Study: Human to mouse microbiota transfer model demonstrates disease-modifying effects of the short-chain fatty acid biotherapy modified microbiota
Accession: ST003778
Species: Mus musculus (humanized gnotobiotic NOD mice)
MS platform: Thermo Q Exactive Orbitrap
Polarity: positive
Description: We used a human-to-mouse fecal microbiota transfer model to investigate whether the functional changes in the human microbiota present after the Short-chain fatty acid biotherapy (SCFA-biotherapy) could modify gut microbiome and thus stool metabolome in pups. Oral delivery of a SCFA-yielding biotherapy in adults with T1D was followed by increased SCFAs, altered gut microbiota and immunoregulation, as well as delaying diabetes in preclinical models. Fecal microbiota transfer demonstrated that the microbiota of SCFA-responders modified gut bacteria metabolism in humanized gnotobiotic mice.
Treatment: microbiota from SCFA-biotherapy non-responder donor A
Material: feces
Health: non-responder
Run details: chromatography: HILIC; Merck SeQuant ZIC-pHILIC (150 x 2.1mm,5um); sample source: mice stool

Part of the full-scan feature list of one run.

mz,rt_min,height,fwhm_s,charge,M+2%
906.4934,11.16,1.2e6,15,-,-
338.1228,11.16,1.2e6,37,-,-
374.1578,11.17,5.0e6,46,-,-
176.1285,11.17,2.3e6,14,-,-
118.0729,11.17,2.1e6,9,-,-
327.0955,11.17,1.0e6,5,-,-
204.0330,11.19,3.6e6,19,-,-
188.1032,11.19,1.7e6,20,-,-
298.1142,11.19,1.5e6,30,-,-
266.1599,11.19,1.2e6,36,-,-
140.0538,11.19,1.1e6,12,-,-
140.0685,11.19,1.1e6,16,-,-
213.1237,11.20,3.3e6,21,-,-
274.1277,11.20,2.6e6,39,-,-
178.1079,11.20,2.2e6,39,-,-
333.1028,11.20,2.0e6,13,-,-
190.0714,11.20,1.4e6,30,-,-
522.2116,11.20,1.4e6,22,-,-
322.1289,11.20,1.2e6,27,-,-
599.2544,11.20,1.1e6,9,-,-
203.1395,11.20,1.1e6,12,-,-
265.1551,11.22,2.2e6,15,-,-
368.1545,11.22,1.8e6,16,-,-
329.1711,11.22,1.5e6,51,-,-
309.1413,11.22,1.2e6,29,-,-
291.1443,11.23,3.5e6,15,-,-
165.1026,11.23,2.4e6,14,-,-
282.1086,11.23,2.3e6,24,-,-
350.1441,11.23,1.9e6,47,-,-
211.0946,11.23,1.8e6,12,-,-
430.1575,11.23,1.3e6,40,-,-
390.1367,11.23,1.1e6,21,-,-
439.2552,11.23,9.9e5,11,-,-
195.1134,11.25,2.7e6,15,-,-
118.0777,11.25,2.1e6,11,-,-
206.1393,11.25,1.1e6,9,-,-
202.0715,11.26,1.2e6,25,-,-
237.1236,11.26,1.2e6,45,-,-
256.1299,11.28,3.1e6,33,-,-
322.1880,11.28,1.5e6,19,-,-
302.2077,11.28,1.3e6,16,-,-
119.0553,11.28,1.2e6,13,-,-
280.1653,11.28,1.2e6,20,-,-
245.1613,11.29,1.9e6,15,-,-
333.1552,11.29,1.7e6,13,-,-
372.1414,11.29,1.2e6,11,-,-
172.0972,11.29,1.2e6,37,-,-
321.0759,11.29,1.1e6,12,-,-
343.1981,11.29,1.0e6,21,-,-
236.1287,11.31,3.5e6,14,-,-
296.0742,11.31,3.1e6,17,-,-
158.0928,11.31,3.0e6,15,-,-
272.1361,11.31,2.8e6,15,-,-
264.0866,11.32,2.4e6,17,-,-
341.1696,11.32,2.3e6,30,-,-
243.0979,11.32,2.2e6,33,-,-
262.1848,11.32,2.2e6,15,-,-
356.7092,11.32,2.2e6,20,-,-
291.1071,11.32,1.7e6,30,-,-
294.1816,11.32,1.4e6,19,-,-
468.1716,11.32,1.1e6,24,-,-
349.1399,11.32,9.9e5,25,-,-
271.1287,11.34,2.9e6,57,-,-
180.0871,11.34,1.8e6,23,-,-
281.1439,11.34,1.7e6,30,-,-
369.1655,11.34,1.5e6,36,-,-
240.1092,11.34,1.0e6,39,-,-
198.0878,11.35,1.8e6,17,-,-
370.1114,11.35,1.1e6,37,-,-
284.1495,11.35,1.1e6,32,-,-
216.0984,11.37,4.6e6,36,-,-
182.0932,11.37,1.8e6,16,-,-
356.1340,11.37,1.2e6,56,-,-
357.2108,11.37,1.0e6,14,-,-
307.1026,11.37,1.0e6,40,-,-
171.0849,11.38,5.2e6,14,-,-
273.1569,11.38,2.0e6,16,-,-
359.2404,11.38,1.7e6,20,-,-
104.0530,11.38,1.5e6,15,-,-
404.1558,11.38,1.0e6,33,-,-
375.1571,11.38,9.9e5,37,-,-
357.1642,11.40,3.8e6,35,1,-
344.1694,11.40,2.6e6,45,-,-
331.2344,11.40,2.6e6,20,-,-
111.0554,11.40,1.7e6,15,-,-
454.1928,11.40,1.7e6,109,-,-
401.1920,11.40,1.5e6,28,-,-
397.1627,11.40,1.3e6,8,-,-
351.1545,11.40,1.1e6,46,-,-
325.1764,11.40,1.0e6,57,-,-
206.0666,11.40,9.9e5,20,-,-
277.1182,11.41,4.3e6,17,-,-
314.1730,11.41,2.3e6,15,-,-
302.1229,11.41,1.7e6,16,-,-
394.1696,11.41,1.3e6,50,-,-
336.1920,11.41,9.9e5,20,-,-
434.1659,11.43,3.2e6,47,-,-
410.1304,11.43,2.7e6,16,-,-
415.1724,11.43,1.3e6,34,-,-
396.1287,11.43,1.3e6,76,-,-
380.1560,11.45,3.3e6,33,-,-
331.1001,11.45,2.4e6,49,-,-
303.1383,11.45,2.1e6,29,-,-
344.0925,11.45,1.6e6,17,-,-
317.1346,11.45,1.5e6,37,-,-
185.0427,11.45,1.2e6,19,-,-
195.0495,11.45,1.0e6,10,-,-
284.1353,11.45,1.0e6,26,-,-
283.1286,11.46,3.0e6,26,-,-
182.1027,11.46,1.9e6,14,-,-
348.1287,11.46,1.2e6,37,-,-
158.0643,11.48,3.5e6,16,1,-
186.0880,11.48,2.5e6,16,-,-
231.1342,11.48,1.3e6,22,-,-
514.2508,11.48,1.1e6,36,-,-
331.1186,11.48,1.0e6,36,-,-
210.1130,11.48,9.8e5,16,-,-
251.1395,11.49,2.4e6,25,-,-
391.1888,11.49,2.3e6,15,-,-
249.1242,11.49,2.1e6,14,-,-
180.0773,11.49,1.4e6,16,-,-
435.1721,11.49,1.1e6,60,-,-
297.1061,11.51,5.0e6,44,-,-
286.1420,11.51,2.4e6,19,-,-
240.0981,11.51,2.2e6,16,-,-
188.0560,11.51,1.7e6,14,-,-
456.1483,11.51,1.5e6,46,-,-
352.1597,11.51,1.3e6,36,-,-
263.0893,11.51,1.1e6,25,-,-
371.1603,11.52,2.4e6,16,-,-
219.0866,11.52,2.3e6,32,-,-
321.1449,11.52,1.6e6,36,-,-
279.1277,11.52,1.4e6,13,-,-
241.0822,11.52,1.2e6,45,-,-
375.1878,11.52,1.1e6,20,-,-
224.0923,11.54,4.8e6,41,-,-
345.1304,11.54,1.1e6,7,-,-
223.0934,11.54,9.8e5,14,-,-
328.1706,11.55,2.3e6,17,-,-
371.1825,11.55,1.3e6,50,-,-
322.1493,11.55,1.1e6,9,-,-
225.0872,11.57,2.1e6,19,-,-
433.1826,11.57,1.1e6,35,-,-
205.1383,11.57,1.1e6,18,-,-
372.1643,11.57,1.0e6,28,-,-
158.0452,11.58,3.2e6,14,-,-
313.1386,11.58,3.0e6,31,-,-
385.1715,11.58,1.1e6,10,-,-
329.0847,11.60,3.7e6,77,-,-
315.1182,11.60,1.8e6,25,-,-
199.0639,11.60,1.4e6,9,-,-
189.1417,11.60,1.1e6,11,-,-
239.0900,11.60,1.1e6,28,-,-
320.1638,11.61,3.2e6,15,-,-
127.0392,11.61,1.9e6,68,-,-
140.0822,11.61,1.1e6,13,-,-
188.0712,11.63,4.3e6,18,-,-
211.1061,11.63,3.4e6,16,-,-
197.0540,11.63,3.0e6,18,-,-
293.1136,11.63,2.7e6,32,-,-
233.1131,11.63,1.8e6,15,-,-
199.0801,11.63,1.3e6,18,-,-
237.0870,11.63,1.2e6,19,-,-
270.1089,11.63,1.1e6,26,-,-
218.1135,11.63,1.0e6,14,-,-
329.1348,11.63,1.0e6,36,-,-
262.1654,11.63,9.9e5,55,-,-
197.0927,11.64,3.6e6,21,-,-
240.1234,11.64,3.4e6,18,-,-
176.1287,11.64,2.5e6,14,-,-
381.1867,11.64,1.1e6,12,-,-
414.2025,11.66,2.7e6,20,1,-
138.0552,11.66,2.6e6,30,-,-
275.0742,11.66,1.6e6,18,-,-
203.1396,11.66,1.1e6,16,-,-
417.1879,11.66,1.1e6,15,-,-
207.0869,11.67,2.1e6,30,-,-
217.0693,11.67,1.7e6,46,-,-
153.0550,11.67,1.4e6,30,-,-
261.1449,11.69,5.0e6,20,-,-
194.1182,11.69,4.3e6,14,1,-
375.1397,11.69,1.1e6,24,-,-
171.0657,11.70,1.3e6,38,-,-
345.2246,11.70,1.1e6,15,-,-
431.1666,11.70,1.0e6,15,-,-
169.0977,11.70,1.0e6,17,-,-
379.1986,11.72,4.5e6,13,-,-
499.2033,11.72,1.3e6,60,-,-
254.0600,11.72,1.1e6,8,-,-
362.1441,11.73,1.9e6,36,-,-
285.1443,11.75,1.6e6,23,-,-
118.0501,11.75,1.1e6,13,-,-
127.0505,11.77,4.8e6,20,-,-
214.1083,11.77,2.5e6,24,-,-
213.0876,11.77,2.4e6,13,-,-
413.1927,11.77,1.2e6,18,-,-
380.1991,11.77,1.0e6,9,-,-
434.2284,11.78,1.6e6,19,-,-
177.0877,11.78,1.4e6,69,-,-
418.2302,11.78,1.4e6,15,-,-
